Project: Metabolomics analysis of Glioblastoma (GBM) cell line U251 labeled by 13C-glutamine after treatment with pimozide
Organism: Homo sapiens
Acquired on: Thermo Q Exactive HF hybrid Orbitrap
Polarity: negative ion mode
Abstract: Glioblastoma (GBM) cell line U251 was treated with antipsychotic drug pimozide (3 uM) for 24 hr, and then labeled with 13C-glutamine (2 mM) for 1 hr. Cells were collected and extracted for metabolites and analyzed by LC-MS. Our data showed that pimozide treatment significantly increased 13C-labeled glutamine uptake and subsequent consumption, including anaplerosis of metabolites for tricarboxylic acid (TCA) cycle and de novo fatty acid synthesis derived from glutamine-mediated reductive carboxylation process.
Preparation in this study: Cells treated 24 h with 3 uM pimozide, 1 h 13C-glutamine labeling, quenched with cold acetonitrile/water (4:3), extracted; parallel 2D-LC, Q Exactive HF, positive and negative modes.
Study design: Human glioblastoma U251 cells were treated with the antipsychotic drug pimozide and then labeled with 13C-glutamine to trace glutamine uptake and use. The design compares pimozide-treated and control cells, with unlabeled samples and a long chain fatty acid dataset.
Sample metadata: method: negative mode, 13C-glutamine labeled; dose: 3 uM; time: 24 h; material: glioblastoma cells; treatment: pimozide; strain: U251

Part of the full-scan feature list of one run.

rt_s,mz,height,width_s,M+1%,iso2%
409,122.976,1.8e5,7,-,-
409,139.032,6.2e5,3,-,-
409,269.031,3.9e5,2,-,-
409,74.024,2.5e5,3,-,-
409,72.993,2.5e5,6,-,-
409,220.988,2.0e5,2,-,-
409,134.865,1.3e6,10,-,-
409,147.012,1.5e6,11,-,-
409,210.931,1.2e6,1,-,-
409,209.934,2.6e5,1,-,-
409,369.098,2.3e5,2,-,-
409,190.973,2.3e5,4,-,-
409,141.985,2.0e5,7,-,-
409,204.944,1.8e5,7,-,-
410,118.931,9.3e5,10,-,-
410,149.008,9.2e5,1,-,-
410,286.911,6.4e5,1,-,-
410,120.928,3.5e5,10,-,-
410,142.982,3.2e5,7,-,-
410,98.972,3.0e5,8,-,-
410,288.908,2.9e5,0,-,-
410,277.050,1.9e5,1,-,-
410,212.927,1.9e5,1,-,-
410,68.996,1.8e5,1,-,-
410,172.958,8.9e5,3,-,-
410,174.955,1.8e5,1,-,-
410,134.047,2.8e5,1,-,-
410,218.963,2.6e5,3,-,-
410,238.957,1.9e5,2,-,-
410,201.002,2.6e5,2,-,-
410,205.015,2.4e5,2,-,-
410,130.051,2.2e5,3,-,-
410,116.972,7.6e5,4,-,-
410,254.905,4.4e5,2,-,-
410,226.997,4.0e5,1,-,-
410,322.893,4.9e5,2,-,-
410,170.944,4.6e5,4,-,-
410,222.983,4.6e5,1,-,-
410,184.960,1.9e5,2,-,-
411,238.931,1.0e6,4,-,-
411,252.947,5.6e5,4,-,-
411,240.928,3.6e5,2,-,-
411,404.896,3.5e5,2,-,-
411,188.021,2.7e5,1,-,-
411,472.883,2.5e5,2,-,-
411,334.950,2.4e5,3,-,-
411,254.944,1.9e5,1,-,-
411,290.970,1.9e5,1,-,-
411,458.868,1.9e5,1,-,-
411,172.941,1.8e5,2,-,-
411,418.912,1.8e5,1,-,-
411,130.062,1.3e6,1,-,-
411,88.040,1.0e6,1,-,-
411,263.097,8.8e5,1,17,-
411,324.890,2.2e5,1,-,-
411,338.906,2.0e5,1,-,-
411,336.908,4.3e5,2,-,-
411,214.023,3.3e5,1,-,-
411,349.998,3.2e5,1,-,-
411,307.123,3.0e5,1,-,-
411,390.880,2.6e5,2,-,-
411,268.921,2.5e5,2,-,-
411,417.985,2.3e5,1,-,-
411,338.867,1.9e5,2,-,-
411,256.903,1.9e5,2,-,-
411,420.870,1.8e5,1,-,-
411,364.870,4.3e5,1,-,-
411,378.885,3.9e5,1,-,-
411,154.062,2.9e5,1,-,-
411,542.890,1.7e5,1,-,-
411,416.883,1.6e6,1,-,-
411,280.908,1.6e6,1,-,-
411,444.915,1.5e6,1,9,14
411,210.962,1.3e6,1,-,-
411,294.924,1.3e6,1,-,-
411,376.927,1.1e6,1,-,-
411,484.870,1.1e6,1,-,-
411,514.859,6.4e5,1,-,-
411,446.872,6.2e5,1,-,-
411,528.876,5.8e5,1,-,-
411,582.845,4.8e5,1,-,-
411,458.931,4.4e5,1,-,-
411,432.858,4.0e5,1,-,-
411,596.861,3.9e5,1,-,-
411,144.974,3.7e5,1,-,-
411,500.845,3.7e5,1,-,-
411,308.939,3.5e5,1,-,-
411,650.831,3.4e5,1,-,-
411,664.847,2.8e5,1,-,-
411,418.882,2.7e5,1,-,-
411,460.890,2.7e5,1,-,-
411,282.906,2.5e5,1,-,-
411,212.921,2.3e5,1,-,-
411,568.830,2.3e5,1,-,-
411,678.866,2.2e5,1,-,-
411,296.922,2.2e5,1,-,-
411,620.844,2.1e5,1,-,-
411,390.943,2.1e5,1,-,-
411,608.919,2.1e5,1,-,-
411,610.878,2.0e5,1,-,-
